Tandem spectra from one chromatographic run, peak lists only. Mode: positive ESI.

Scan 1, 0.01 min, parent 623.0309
331.949 ... 21;
333.945 ... 11;
353.951 ... 11;
413.974 ... 12;
415.969 ... 11;
455.985 ... 17;
477.987 ... 64;
540.007 ... 96;
558.015 ... 21;
623.033 ... 100

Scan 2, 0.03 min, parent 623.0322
169.959 ... 13;
329.952 ... 11;
416.966 ... 12;
455.985 ... 14;
457.975 ... 12;
476.000 ... 14;
477.992 ... 44;
540.008 ... 100;
558.018 ... 23;
623.034 ... 70

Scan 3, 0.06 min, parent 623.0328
292.923 ... 15;
349.971 ... 20;
393.971 ... 36;
395.968 ... 14;
413.980 ... 17;
475.993 ... 30;
477.990 ... 32;
540.007 ... 78;
558.018 ... 45;
623.031 ... 100

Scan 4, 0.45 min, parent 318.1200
86.099 ... 21;
119.052 ... 15;
123.047 ... 18;
124.051 ... 9;
136.076 ... 73;
137.046 ... 100;
138.048 ... 29;
141.069 ... 9;
165.054 ... 30;
182.084 ... 26

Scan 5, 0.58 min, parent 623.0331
289.939 ... 19;
290.921 ... 20;
393.969 ... 28;
415.973 ... 25;
455.994 ... 26;
475.994 ... 34;
477.989 ... 61;
540.008 ... 86;
558.024 ... 22;
623.030 ... 100

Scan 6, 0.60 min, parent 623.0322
413.981 ... 12;
455.983 ... 29;
475.991 ... 19;
477.991 ... 19;
478.989 ... 14;
540.006 ... 58;
541.007 ... 11;
558.018 ... 15;
559.026 ... 9;
623.032 ... 100

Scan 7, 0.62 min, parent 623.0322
329.958 ... 22;
393.977 ... 41;
415.965 ... 34;
455.989 ... 42;
475.999 ... 24;
477.992 ... 51;
540.008 ... 85;
541.017 ... 34;
558.019 ... 79;
623.031 ... 100

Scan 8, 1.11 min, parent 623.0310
248.979 ... 19;
269.936 ... 15;
413.978 ... 38;
455.987 ... 33;
475.990 ... 29;
477.988 ... 25;
478.991 ... 13;
540.008 ... 100;
558.012 ... 28;
623.032 ... 64

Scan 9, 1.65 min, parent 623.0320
330.999 ... 14;
331.953 ... 16;
393.968 ... 21;
413.977 ... 15;
455.989 ... 24;
475.989 ... 22;
477.988 ... 37;
540.004 ... 100;
558.017 ... 27;
623.032 ... 65

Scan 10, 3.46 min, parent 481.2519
120.082 ... 3;
139.037 ... 17;
252.121 ... 100;
253.124 ... 16

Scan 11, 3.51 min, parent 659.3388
101.934 ... 14;
217.132 ... 28;
227.177 ... 13;
245.112 ... 100;
256.131 ... 13;
271.812 ... 13;
387.242 ... 18;
489.231 ... 14;
500.463 ... 14;
541.351 ... 17

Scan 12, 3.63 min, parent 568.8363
129.101 ... 18;
174.036 ... 15;
229.158 ... 17;
230.112 ... 100;
233.127 ... 15;
365.195 ... 17;
375.135 ... 16;
446.205 ... 15;
450.241 ... 15;
462.235 ... 16

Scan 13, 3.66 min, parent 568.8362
73.070 ... 26;
120.083 ... 21;
192.075 ... 20;
215.137 ... 23;
230.116 ... 100;
231.125 ... 25;
406.088 ... 27;
445.286 ... 20;
467.254 ... 20;
480.110 ... 29

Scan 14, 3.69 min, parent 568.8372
129.102 ... 15;
133.058 ... 11;
143.117 ... 18;
213.085 ... 15;
226.116 ... 9;
230.113 ... 100;
231.114 ... 24;
339.209 ... 10;
360.685 ... 9;
468.248 ... 20

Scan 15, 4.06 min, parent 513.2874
120.083 ... 16;
136.073 ... 14;
171.151 ... 28;
199.141 ... 20;
227.101 ... 13;
245.112 ... 100;
245.145 ... 13;
246.117 ... 15;
455.272 ... 19;
472.295 ... 14

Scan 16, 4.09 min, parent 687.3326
212.106 ... 33;
217.085 ... 43;
229.154 ... 100;
230.158 ... 18;
288.119 ... 21;
296.232 ... 15;
395.221 ... 15;
416.192 ... 15;
440.251 ... 45;
441.247 ... 21

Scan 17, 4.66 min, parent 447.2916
87.044 ... 16;
133.068 ... 22;
164.104 ... 16;
182.121 ... 16;
230.086 ... 14;
246.108 ... 15;
287.249 ... 16;
336.935 ... 14;
351.189 ... 15;
447.291 ... 100

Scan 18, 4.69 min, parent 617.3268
116.076 ... 87;
209.067 ... 80;
273.085 ... 94;
349.199 ... 93;
359.037 ... 93;
366.180 ... 100;
406.223 ... 83;
423.262 ... 96;
482.034 ... 83;
488.998 ... 85

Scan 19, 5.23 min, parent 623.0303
247.932 ... 20;
269.941 ... 20;
455.980 ... 28;
456.983 ... 20;
475.995 ... 23;
478.987 ... 20;
494.000 ... 23;
540.008 ... 77;
558.010 ... 35;
623.030 ... 100

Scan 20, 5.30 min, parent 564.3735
142.926 ... 24;
162.063 ... 23;
166.166 ... 22;
201.119 ... 27;
245.983 ... 22;
308.764 ... 24;
322.898 ... 24;
336.815 ... 24;
361.100 ... 27;
564.377 ... 100

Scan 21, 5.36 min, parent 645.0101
87.103 ... 100;
168.096 ... 93;
187.140 ... 84;
277.128 ... 88;
310.131 ... 80;
451.735 ... 87;
519.038 ... 84;
521.382 ... 84;
528.679 ... 99;
556.065 ... 97

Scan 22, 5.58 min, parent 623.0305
336.946 ... 16;
415.973 ... 24;
455.984 ... 34;
475.991 ... 30;
477.992 ... 38;
478.038 ... 16;
540.006 ... 100;
558.013 ... 25;
621.416 ... 82;
623.033 ... 59

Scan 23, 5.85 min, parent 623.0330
145.049 ... 23;
252.275 ... 18;
282.279 ... 34;
334.948 ... 17;
393.968 ... 24;
475.994 ... 20;
477.990 ... 26;
539.999 ... 94;
558.015 ... 24;
623.036 ... 100

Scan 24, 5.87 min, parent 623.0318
282.280 ... 19;
283.281 ... 36;
331.953 ... 20;
393.968 ... 30;
413.981 ... 33;
457.993 ... 19;
477.989 ... 29;
540.007 ... 99;
558.012 ... 30;
623.034 ... 100

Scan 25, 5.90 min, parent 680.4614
116.038 ... 27;
199.013 ... 26;
311.049 ... 36;
370.980 ... 29;
410.248 ... 29;
437.193 ... 39;
540.823 ... 26;
622.024 ... 27;
640.996 ... 27;
680.459 ... 100

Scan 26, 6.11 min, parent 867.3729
119.088 ... 4;
145.049 ... 3;
319.190 ... 3;
437.192 ... 14;
438.197 ... 3;
453.167 ... 100;
453.236 ... 5;
454.172 ... 27;
455.170 ... 10

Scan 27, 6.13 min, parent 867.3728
254.178 ... 6;
283.013 ... 6;
437.193 ... 18;
438.197 ... 6;
453.167 ... 100;
453.236 ... 6;
454.169 ... 24;
455.169 ... 17;
456.163 ... 9;
547.097 ... 7

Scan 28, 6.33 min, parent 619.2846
203.052 ... 42;
286.993 ... 48;
361.267 ... 71;
393.975 ... 45;
415.971 ... 53;
475.996 ... 38;
477.991 ... 100;
540.003 ... 89;
540.094 ... 41;
558.018 ... 41

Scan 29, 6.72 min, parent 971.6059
104.108 ... 20;
184.072 ... 8;
459.247 ... 13;
460.259 ... 11;
496.335 ... 29;
518.322 ... 100;
518.408 ... 12;
519.323 ... 48;
520.331 ... 11;
521.339 ... 8

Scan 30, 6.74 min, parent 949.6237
104.106 ... 5;
184.074 ... 5;
340.286 ... 4;
478.326 ... 4;
479.328 ... 4;
496.340 ... 100;
497.343 ... 22;
498.345 ... 11;
518.322 ... 11;
519.327 ... 4

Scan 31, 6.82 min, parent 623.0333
331.952 ... 70;
365.305 ... 27;
413.985 ... 26;
437.208 ... 27;
455.986 ... 46;
477.992 ... 38;
519.991 ... 26;
540.009 ... 100;
558.020 ... 45;
623.030 ... 96

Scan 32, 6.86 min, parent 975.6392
104.109 ... 11;
184.073 ... 12;
384.288 ... 6;
478.336 ... 10;
480.303 ... 7;
496.340 ... 100;
497.343 ... 35;
502.290 ... 15;
518.327 ... 8;
529.384 ... 6

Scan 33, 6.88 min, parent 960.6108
105.111 ... 7;
339.290 ... 35;
462.304 ... 12;
463.302 ... 15;
480.309 ... 100;
481.309 ... 36;
482.359 ... 28;
483.360 ... 16;
523.355 ... 7;
545.330 ... 8

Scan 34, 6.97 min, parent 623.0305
83.084 ... 19;
184.076 ... 33;
185.076 ... 27;
283.017 ... 78;
290.048 ... 25;
416.972 ... 23;
476.001 ... 23;
477.992 ... 28;
540.007 ... 100;
623.031 ... 83

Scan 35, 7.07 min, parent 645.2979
239.236 ... 12;
286.990 ... 76;
287.984 ... 15;
321.253 ... 12;
457.270 ... 12;
465.236 ... 100;
465.296 ... 13;
466.235 ... 17;
473.319 ... 12;
645.291 ... 21

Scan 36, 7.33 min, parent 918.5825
198.055 ... 7;
341.304 ... 64;
342.307 ... 11;
464.313 ... 28;
465.316 ... 8;
481.235 ... 10;
482.325 ... 100;
483.325 ... 27;
484.338 ... 8;
526.286 ... 8

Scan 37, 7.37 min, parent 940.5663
104.106 ... 16;
318.332 ... 12;
335.306 ... 13;
391.936 ... 12;
443.247 ... 11;
461.262 ... 16;
484.368 ... 11;
504.306 ... 100;
505.308 ... 42;
506.318 ... 22

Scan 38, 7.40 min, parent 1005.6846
104.108 ... 10;
184.070 ... 14;
389.971 ... 5;
524.370 ... 100;
525.376 ... 31;
526.287 ... 5;
526.375 ... 12;
546.351 ... 19;
547.356 ... 7;
548.344 ... 5

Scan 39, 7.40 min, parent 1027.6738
104.108 ... 9;
184.078 ... 15;
367.227 ... 9;
487.276 ... 15;
524.372 ... 18;
526.276 ... 9;
546.352 ... 100;
547.349 ... 72;
547.457 ... 9;
548.361 ... 14

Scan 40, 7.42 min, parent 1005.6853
104.111 ... 6;
184.075 ... 6;
315.017 ... 5;
358.220 ... 6;
506.359 ... 6;
524.371 ... 100;
525.376 ... 25;
525.444 ... 6;
546.353 ... 23;
547.350 ... 18

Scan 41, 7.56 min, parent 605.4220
135.117 ... 14;
183.110 ... 13;
184.073 ... 24;
217.163 ... 12;
218.163 ... 14;
240.098 ... 13;
279.166 ... 13;
341.317 ... 16;
546.352 ... 21;
605.425 ... 100

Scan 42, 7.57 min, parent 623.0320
184.073 ... 100;
310.310 ... 22;
351.957 ... 21;
393.978 ... 21;
477.982 ... 38;
540.003 ... 71;
541.016 ... 24;
558.014 ... 24;
621.385 ... 21;
623.027 ... 99

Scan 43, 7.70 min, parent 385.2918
123.117 ... 12;
204.837 ... 11;
237.119 ... 11;
264.272 ... 10;
277.230 ... 10;
305.281 ... 11;
308.185 ... 11;
327.081 ... 15;
341.199 ... 12;
385.292 ... 100

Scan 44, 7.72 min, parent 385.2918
107.112 ... 10;
142.952 ... 10;
184.080 ... 10;
264.265 ... 8;
274.984 ... 9;
282.347 ... 9;
296.293 ... 9;
306.272 ... 13;
324.321 ... 17;
385.292 ... 100

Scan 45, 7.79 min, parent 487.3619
90.978 ... 13;
96.092 ... 18;
109.102 ... 16;
126.104 ... 13;
136.068 ... 15;
185.084 ... 13;
235.061 ... 15;
321.228 ... 14;
349.151 ... 15;
487.361 ... 100

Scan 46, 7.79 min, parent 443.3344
77.022 ... 10;
124.125 ... 9;
182.123 ... 9;
187.085 ... 9;
193.049 ... 9;
283.260 ... 9;
284.273 ... 10;
340.320 ... 13;
341.326 ... 21;
443.332 ... 100

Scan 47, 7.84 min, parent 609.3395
87.046 ... 11;
115.057 ... 12;
173.073 ... 11;
184.071 ... 18;
210.925 ... 13;
239.238 ... 10;
309.208 ... 12;
341.295 ... 11;
468.374 ... 11;
609.337 ... 100

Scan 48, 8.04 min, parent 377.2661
102.093 ... 62;
125.001 ... 63;
133.094 ... 55;
143.087 ... 100;
167.007 ... 60;
171.094 ... 56;
181.971 ... 62;
183.113 ... 63;
209.100 ... 59;
375.328 ... 56

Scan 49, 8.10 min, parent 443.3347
121.090 ... 14;
128.031 ... 14;
130.050 ... 15;
134.095 ... 12;
151.145 ... 12;
204.840 ... 11;
225.010 ... 13;
323.291 ... 13;
394.420 ... 12;
443.333 ... 100

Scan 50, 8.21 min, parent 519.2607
136.060 ... 13;
251.043 ... 12;
307.112 ... 18;
307.191 ... 13;
308.105 ... 12;
363.170 ... 17;
373.309 ... 15;
414.301 ... 13;
478.384 ... 13;
519.259 ... 100

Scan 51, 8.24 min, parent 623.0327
239.181 ... 21;
264.267 ... 38;
333.217 ... 22;
477.973 ... 33;
478.004 ... 27;
501.082 ... 22;
539.669 ... 21;
540.007 ... 93;
558.012 ... 24;
623.037 ... 100

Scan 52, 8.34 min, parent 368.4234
79.055 ... 13;
86.104 ... 13;
125.124 ... 14;
156.176 ... 14;
177.089 ... 13;
200.102 ... 15;
256.307 ... 16;
311.295 ... 15;
324.325 ... 17;
368.424 ... 100

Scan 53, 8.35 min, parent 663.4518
111.120 ... 20;
177.105 ... 20;
184.074 ... 100;
264.271 ... 23;
314.227 ... 20;
495.269 ... 47;
551.330 ... 24;
552.328 ... 39;
607.383 ... 38;
608.393 ... 23

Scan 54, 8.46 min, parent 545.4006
95.083 ... 16;
97.062 ... 12;
120.965 ... 13;
251.176 ... 12;
282.184 ... 12;
347.693 ... 12;
390.737 ... 15;
421.248 ... 12;
503.310 ... 12;
545.402 ... 100

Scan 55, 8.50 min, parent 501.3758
88.046 ... 9;
106.036 ... 10;
144.069 ... 12;
175.967 ... 9;
202.118 ... 10;
314.266 ... 9;
331.220 ... 12;
401.215 ... 10;
457.294 ... 9;
501.376 ... 100

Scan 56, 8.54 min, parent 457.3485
121.101 ... 9;
146.061 ... 6;
156.084 ... 7;
158.060 ... 8;
171.107 ... 8;
184.070 ... 12;
200.142 ... 7;
382.349 ... 10;
455.335 ... 8;
457.348 ... 100

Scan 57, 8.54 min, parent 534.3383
121.013 ... 10;
121.105 ... 11;
132.100 ... 17;
145.051 ... 14;
223.092 ... 11;
391.240 ... 12;
422.216 ... 15;
423.215 ... 15;
475.301 ... 12;
534.339 ... 100

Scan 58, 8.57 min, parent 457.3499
123.042 ... 15;
168.083 ... 15;
181.087 ... 14;
185.076 ... 18;
189.070 ... 15;
221.153 ... 15;
383.377 ... 15;
388.289 ... 15;
438.342 ... 15;
457.350 ... 100

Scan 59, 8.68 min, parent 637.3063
175.134 ... 24;
264.268 ... 26;
337.023 ... 38;
393.086 ... 33;
394.090 ... 20;
525.182 ... 23;
581.243 ... 100;
582.249 ... 33;
635.386 ... 15;
637.304 ... 29

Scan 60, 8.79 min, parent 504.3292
163.114 ... 15;
236.130 ... 38;
237.132 ... 20;
252.125 ... 15;
254.137 ... 22;
255.140 ... 17;
392.206 ... 14;
444.310 ... 25;
445.313 ... 21;
504.329 ... 100

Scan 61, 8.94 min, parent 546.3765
179.071 ... 16;
207.067 ... 21;
220.985 ... 13;
225.076 ... 19;
377.195 ... 14;
403.444 ... 16;
434.250 ... 34;
489.317 ... 19;
542.992 ... 13;
546.375 ... 100

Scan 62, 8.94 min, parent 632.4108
229.143 ... 22;
251.092 ... 24;
333.992 ... 13;
460.270 ... 48;
520.285 ... 20;
572.389 ... 26;
576.398 ... 17;
630.408 ... 19;
630.447 ... 14;
632.411 ... 100

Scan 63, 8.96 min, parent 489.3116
97.102 ... 7;
104.107 ... 7;
105.075 ... 9;
111.073 ... 8;
184.074 ... 8;
244.775 ... 8;
369.355 ... 8;
429.151 ... 8;
443.354 ... 7;
489.312 ... 100

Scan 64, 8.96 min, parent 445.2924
114.917 ... 12;
162.132 ... 12;
170.128 ... 12;
197.147 ... 14;
333.174 ... 16;
334.172 ... 19;
390.224 ... 19;
400.244 ... 12;
443.334 ... 12;
445.292 ... 100

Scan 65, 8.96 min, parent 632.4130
216.136 ... 14;
264.269 ... 19;
348.145 ... 13;
460.267 ... 28;
463.230 ... 16;
520.292 ... 30;
572.390 ... 47;
573.399 ... 23;
630.390 ... 17;
632.412 ... 100

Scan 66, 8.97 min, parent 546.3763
191.095 ... 16;
217.122 ... 37;
225.070 ... 16;
258.154 ... 21;
271.200 ... 16;
379.216 ... 18;
434.247 ... 61;
436.260 ... 16;
437.225 ... 42;
546.373 ... 100

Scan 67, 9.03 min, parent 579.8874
104.107 ... 74;
111.115 ... 33;
155.011 ... 32;
184.073 ... 100;
264.273 ... 34;
282.290 ... 37;
397.368 ... 29;
502.502 ... 28;
521.394 ... 30;
522.394 ... 46

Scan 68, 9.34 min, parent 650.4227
184.075 ... 30;
264.269 ... 100;
282.281 ... 24;
284.149 ... 24;
344.175 ... 15;
396.278 ... 37;
569.426 ... 15;
590.401 ... 63;
591.407 ... 14;
650.422 ... 31

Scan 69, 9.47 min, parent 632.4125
185.079 ... 16;
211.095 ... 25;
244.132 ... 20;
264.270 ... 18;
282.277 ... 18;
293.172 ... 25;
308.147 ... 23;
457.304 ... 17;
516.325 ... 22;
632.410 ... 100

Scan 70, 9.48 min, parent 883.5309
311.260 ... 12;
416.191 ... 14;
471.237 ... 18;
510.860 ... 12;
549.484 ... 17;
551.506 ... 17;
603.525 ... 19;
604.537 ... 13;
629.345 ... 17;
883.529 ... 100

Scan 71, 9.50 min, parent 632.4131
152.116 ... 19;
163.108 ... 18;
211.096 ... 58;
264.270 ... 39;
329.172 ... 17;
520.292 ... 21;
572.386 ... 54;
573.396 ... 29;
630.398 ... 26;
632.411 ... 100

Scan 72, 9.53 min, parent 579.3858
193.121 ... 12;
203.188 ... 12;
265.275 ... 13;
316.151 ... 12;
465.243 ... 14;
467.257 ... 12;
537.313 ... 18;
577.371 ... 51;
577.525 ... 29;
579.385 ... 100

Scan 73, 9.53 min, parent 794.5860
107.091 ... 7;
111.114 ... 7;
140.070 ... 8;
184.074 ... 100;
185.079 ... 12;
339.304 ... 7;
385.267 ... 7;
436.247 ... 8;
792.523 ... 8;
794.584 ... 12

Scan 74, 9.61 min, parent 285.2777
105.073 ... 10;
129.076 ... 11;
132.044 ... 12;
146.062 ... 20;
147.070 ... 17;
175.063 ... 69;
186.055 ... 100;
188.074 ... 36;
189.080 ... 10;
198.086 ... 10

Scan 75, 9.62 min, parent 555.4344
179.108 ... 14;
181.123 ... 53;
197.079 ... 18;
208.134 ... 18;
234.114 ... 15;
236.127 ... 100;
237.133 ... 30;
252.266 ... 17;
264.271 ... 40;
446.248 ... 24

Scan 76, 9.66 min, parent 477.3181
95.089 ... 19;
121.030 ... 20;
153.054 ... 24;
176.981 ... 18;
184.077 ... 16;
237.138 ... 16;
311.293 ... 28;
365.190 ... 81;
475.359 ... 16;
477.317 ... 100

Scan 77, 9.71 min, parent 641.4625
216.138 ... 31;
235.129 ... 21;
262.140 ... 37;
278.140 ... 22;
280.153 ... 88;
281.152 ... 43;
298.164 ... 43;
335.199 ... 22;
477.316 ... 100;
478.324 ... 29

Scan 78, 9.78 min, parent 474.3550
82.946 ... 13;
121.013 ... 13;
149.022 ... 17;
249.072 ... 15;
305.128 ... 31;
361.187 ... 16;
362.227 ... 37;
363.231 ... 16;
472.336 ... 16;
474.351 ... 100

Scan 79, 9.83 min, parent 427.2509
178.999 ... 60;
194.995 ... 57;
197.011 ... 78;
198.992 ... 66;
213.006 ... 52;
214.984 ... 60;
229.000 ... 100;
247.011 ... 43;
281.067 ... 58;
427.249 ... 48

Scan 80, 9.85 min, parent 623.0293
252.268 ... 37;
264.269 ... 100;
265.273 ... 42;
282.278 ... 37;
331.950 ... 21;
477.989 ... 23;
540.002 ... 88;
558.010 ... 27;
620.372 ... 21;
623.031 ... 48

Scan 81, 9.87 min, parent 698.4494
87.045 ... 39;
145.085 ... 23;
157.125 ... 30;
200.121 ... 60;
203.126 ... 49;
261.169 ... 32;
341.193 ... 30;
377.252 ... 24;
695.974 ... 27;
698.453 ... 100

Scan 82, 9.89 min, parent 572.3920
177.090 ... 61;
220.131 ... 21;
239.057 ... 31;
247.106 ... 33;
248.126 ... 53;
266.141 ... 56;
359.230 ... 33;
460.269 ... 35;
512.365 ... 64;
572.393 ... 100

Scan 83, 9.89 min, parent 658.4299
157.122 ... 25;
184.071 ... 67;
274.095 ... 18;
313.097 ... 19;
353.209 ... 21;
375.193 ... 18;
598.391 ... 18;
599.434 ... 20;
655.463 ... 19;
658.424 ... 100

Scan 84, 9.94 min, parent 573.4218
124.047 ... 16;
169.051 ... 22;
177.097 ... 19;
195.065 ... 27;
222.050 ... 28;
223.060 ... 20;
247.102 ... 42;
331.237 ... 18;
461.296 ... 31;
573.421 ... 100

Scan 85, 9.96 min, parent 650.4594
264.268 ... 100;
265.272 ... 19;
282.282 ... 15;
614.606 ... 16;
630.621 ... 16;
632.632 ... 48;
634.617 ... 24;
647.414 ... 50;
648.413 ... 40;
650.466 ... 82

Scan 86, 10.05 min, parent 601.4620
121.057 ... 9;
177.127 ... 18;
221.132 ... 9;
227.141 ... 9;
423.257 ... 11;
435.309 ... 11;
476.312 ... 10;
521.377 ... 10;
560.470 ... 10;
601.463 ... 100

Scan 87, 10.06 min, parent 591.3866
211.056 ... 24;
285.131 ... 27;
310.310 ... 25;
419.237 ... 25;
420.248 ... 29;
479.252 ... 51;
480.266 ... 26;
589.402 ... 27;
589.437 ... 24;
591.386 ... 100

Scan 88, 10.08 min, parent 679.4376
121.101 ... 13;
237.079 ... 17;
239.091 ... 42;
302.136 ... 13;
465.335 ... 15;
567.312 ... 15;
617.408 ... 17;
618.398 ... 13;
677.408 ... 52;
679.442 ... 100

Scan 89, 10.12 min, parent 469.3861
107.087 ... 2;
199.145 ... 1;
284.214 ... 2;
348.011 ... 2;
373.224 ... 2;
379.274 ... 2;
384.323 ... 2;
444.980 ... 2;
452.378 ... 2;
469.386 ... 100

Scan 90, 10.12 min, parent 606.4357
276.159 ... 31;
304.154 ... 20;
305.160 ... 10;
322.165 ... 100;
323.169 ... 20;
434.291 ... 25;
435.292 ... 10;
546.411 ... 8;
547.415 ... 8;
606.440 ... 22

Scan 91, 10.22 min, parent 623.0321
264.269 ... 100;
265.269 ... 25;
282.280 ... 64;
331.954 ... 29;
477.989 ... 28;
540.006 ... 52;
558.015 ... 38;
620.457 ... 27;
621.466 ... 25;
623.037 ... 56

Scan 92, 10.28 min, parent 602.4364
207.069 ... 14;
225.078 ... 49;
227.090 ... 19;
233.125 ... 18;
378.188 ... 18;
490.314 ... 38;
491.314 ... 17;
493.267 ... 26;
600.419 ... 36;
602.440 ... 100

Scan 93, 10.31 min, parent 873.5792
185.071 ... 15;
269.869 ... 17;
322.120 ... 15;
343.241 ... 15;
439.191 ... 15;
603.518 ... 16;
730.972 ... 16;
813.547 ... 21;
870.598 ... 20;
873.577 ... 100

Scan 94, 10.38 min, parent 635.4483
262.250 ... 28;
264.268 ... 74;
363.179 ... 18;
497.273 ... 19;
521.306 ... 33;
524.338 ... 18;
576.529 ... 16;
632.518 ... 19;
633.430 ... 80;
635.448 ... 100

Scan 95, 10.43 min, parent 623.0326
264.270 ... 78;
265.271 ... 56;
282.279 ... 60;
604.596 ... 34;
605.600 ... 28;
619.447 ... 24;
619.598 ... 22;
620.366 ... 26;
620.448 ... 20;
623.035 ... 100

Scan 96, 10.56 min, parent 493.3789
200.150 ... 14;
227.219 ... 14;
336.804 ... 29;
345.749 ... 14;
405.326 ... 100;
406.336 ... 25;
407.326 ... 32;
433.319 ... 30;
434.324 ... 31;
451.335 ... 24

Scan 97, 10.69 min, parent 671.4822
103.041 ... 16;
117.090 ... 17;
179.108 ... 15;
181.093 ... 17;
264.265 ... 15;
377.325 ... 15;
575.522 ... 15;
617.491 ... 15;
652.533 ... 15;
671.486 ... 100

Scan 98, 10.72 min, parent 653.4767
184.079 ... 18;
206.160 ... 19;
252.271 ... 19;
264.269 ... 100;
265.273 ... 56;
266.289 ... 20;
282.274 ... 46;
306.286 ... 19;
346.308 ... 22;
653.478 ... 57

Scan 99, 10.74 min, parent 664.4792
264.266 ... 71;
282.280 ... 16;
311.294 ... 19;
438.238 ... 17;
550.371 ... 48;
552.350 ... 36;
661.467 ... 17;
661.535 ... 16;
662.491 ... 100;
664.482 ... 29

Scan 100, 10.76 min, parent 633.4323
121.068 ... 18;
147.120 ... 15;
250.249 ... 24;
264.272 ... 100;
266.178 ... 19;
492.371 ... 16;
521.304 ... 18;
523.339 ... 18;
631.403 ... 19;
633.432 ... 73

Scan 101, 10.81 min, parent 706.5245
128.035 ... 18;
184.074 ... 100;
203.130 ... 24;
482.265 ... 35;
564.509 ... 19;
594.393 ... 54;
606.552 ... 20;
703.514 ... 23;
704.463 ... 20;
706.524 ... 79

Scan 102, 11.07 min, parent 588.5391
89.064 ... 40;
146.983 ... 36;
156.122 ... 30;
183.135 ... 30;
261.221 ... 65;
310.294 ... 39;
349.252 ... 32;
359.867 ... 29;
409.264 ... 29;
588.543 ... 100

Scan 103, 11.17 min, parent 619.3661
264.267 ... 60;
265.270 ... 40;
282.277 ... 67;
490.286 ... 31;
616.420 ... 34;
616.468 ... 36;
616.537 ... 43;
616.581 ... 36;
617.472 ... 30;
619.362 ... 100

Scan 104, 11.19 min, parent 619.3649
191.177 ... 35;
213.075 ... 41;
264.269 ... 45;
311.256 ... 36;
477.987 ... 36;
540.014 ... 43;
616.583 ... 69;
616.670 ... 37;
617.458 ... 40;
619.367 ... 100

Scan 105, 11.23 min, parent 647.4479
211.060 ... 25;
213.077 ... 20;
262.252 ... 14;
264.267 ... 100;
265.273 ... 16;
282.281 ... 17;
535.321 ... 29;
536.328 ... 15;
587.424 ... 18;
647.448 ... 57

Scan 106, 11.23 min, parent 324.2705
98.089 ... 7;
99.014 ... 18;
112.023 ... 12;
113.024 ... 10;
146.025 ... 7;
224.069 ... 8;
224.165 ... 10;
277.138 ... 8;
289.112 ... 8;
324.274 ... 100

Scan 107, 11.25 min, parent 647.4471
211.061 ... 14;
262.257 ... 14;
264.267 ... 100;
265.270 ... 24;
282.280 ... 21;
283.277 ... 17;
475.300 ... 16;
535.316 ... 26;
536.334 ... 14;
647.449 ... 87

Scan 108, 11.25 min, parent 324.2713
80.048 ... 11;
99.012 ... 10;
100.026 ... 8;
112.021 ... 29;
128.051 ... 9;
155.174 ... 11;
162.841 ... 6;
224.143 ... 7;
262.111 ... 7;
324.271 ... 100

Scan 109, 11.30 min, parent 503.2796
111.117 ... 23;
136.068 ... 35;
139.116 ... 24;
244.156 ... 23;
279.226 ... 19;
399.230 ... 36;
426.076 ... 18;
457.270 ... 49;
501.386 ... 21;
503.280 ... 100

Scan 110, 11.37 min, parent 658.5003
207.064 ... 8;
225.077 ... 9;
432.232 ... 6;
544.363 ... 15;
546.376 ... 30;
547.376 ... 8;
549.330 ... 6;
655.485 ... 17;
656.490 ... 52;
658.502 ... 100

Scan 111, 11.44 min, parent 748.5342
149.133 ... 24;
554.401 ... 20;
603.531 ... 19;
666.533 ... 23;
668.537 ... 18;
688.516 ... 35;
689.531 ... 17;
744.540 ... 25;
745.542 ... 23;
748.532 ... 100

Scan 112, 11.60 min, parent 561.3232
252.270 ... 10;
264.264 ... 21;
310.311 ... 17;
449.283 ... 10;
501.357 ... 12;
515.314 ... 21;
559.378 ... 84;
559.513 ... 36;
559.584 ... 13;
561.322 ... 100

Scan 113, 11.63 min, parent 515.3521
133.096 ... 13;
226.075 ... 16;
264.259 ... 13;
284.177 ... 15;
350.288 ... 14;
427.308 ... 14;
512.469 ... 21;
512.510 ... 13;
513.445 ... 17;
515.354 ... 100

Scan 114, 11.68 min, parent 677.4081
174.149 ... 14;
282.284 ... 13;
310.309 ... 13;
349.352 ... 15;
471.254 ... 13;
563.378 ... 14;
578.535 ... 13;
674.669 ... 13;
675.437 ... 13;
677.407 ... 100

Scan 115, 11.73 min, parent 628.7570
200.122 ... 54;
215.145 ... 59;
341.023 ... 59;
451.288 ... 63;
530.377 ... 100;
565.919 ... 54;
586.438 ... 75;
591.492 ... 60;
625.395 ... 61;
628.765 ... 55

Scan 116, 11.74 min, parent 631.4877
211.077 ... 15;
319.222 ... 23;
319.250 ... 17;
474.314 ... 26;
474.426 ... 11;
475.314 ... 16;
530.376 ... 43;
586.432 ... 10;
587.444 ... 17;
631.491 ... 100

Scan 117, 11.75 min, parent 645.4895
129.054 ... 9;
133.096 ... 7;
199.144 ... 7;
262.254 ... 6;
264.266 ... 36;
282.280 ... 9;
538.643 ... 7;
586.442 ... 9;
598.473 ... 6;
608.418 ... 100

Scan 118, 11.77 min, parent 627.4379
175.133 ... 78;
233.217 ... 58;
244.165 ... 62;
273.726 ... 62;
530.384 ... 74;
586.437 ... 82;
587.448 ... 66;
591.496 ... 100;
592.492 ... 62;
624.615 ... 70

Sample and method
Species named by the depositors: Homo sapiens
Acquired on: maXis
Preparation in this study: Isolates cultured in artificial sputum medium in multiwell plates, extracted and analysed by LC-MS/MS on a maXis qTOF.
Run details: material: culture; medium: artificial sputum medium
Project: CF Strains ASM Media
